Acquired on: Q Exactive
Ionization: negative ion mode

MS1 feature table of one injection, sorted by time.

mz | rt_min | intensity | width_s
220.179 | 4.67 | 4.4e4 | 14
130.051 | 4.70 | 1.3e5 | 61
473.037 | 4.70 | 1.2e5 | 45
436.092 | 4.70 | 7.0e4 | 40
436.055 | 4.70 | 6.0e4 | 45
260.067 | 4.70 | 5.1e4 | 27
472.041 | 4.70 | 4.4e4 | 24
408.048 | 4.70 | 4.0e4 | 12
345.064 | 4.72 | 1.9e5 | 50
116.986 | 4.72 | 7.2e4 | 18
89.002 | 4.72 | 6.9e4 | 18
228.052 | 4.72 | 5.1e4 | 12
112.041 | 4.72 | 5.1e4 | 12
425.075 | 4.75 | 5.6e4 | 43
426.105 | 4.75 | 4.8e4 | 25
129.024 | 4.75 | 4.1e4 | 7
709.075 | 4.77 | 1.3e5 | 34
259.066 | 4.80 | 3.3e5 | 36
117.015 | 4.80 | 8.1e4 | 7
171.103 | 4.80 | 7.4e4 | 94
175.042 | 4.80 | 5.1e4 | 10
82.030 | 4.80 | 4.7e4 | 13
181.051 | 4.80 | 4.4e4 | 34
192.049 | 4.82 | 1.6e5 | 28
420.060 | 4.82 | 1.3e5 | 34
100.041 | 4.82 | 6.8e4 | 61
243.180 | 4.82 | 5.7e4 | 22
141.067 | 4.82 | 5.4e4 | 19
199.025 | 4.82 | 4.4e4 | 9
402.982 | 4.82 | 4.2e4 | 4
653.103 | 4.85 | 2.0e5 | 36
93.035 | 4.85 | 4.7e4 | 51
85.005 | 4.85 | 4.5e4 | 30
395.048 | 4.87 | 5.6e5 | 58
98.025 | 4.87 | 2.2e5 | 115
253.020 | 4.87 | 9.4e4 | 64
428.069 | 4.87 | 7.4e4 | 19
88.041 | 4.87 | 6.9e4 | 44
142.051 | 4.87 | 5.7e4 | 72
143.072 | 4.87 | 5.6e4 | 18
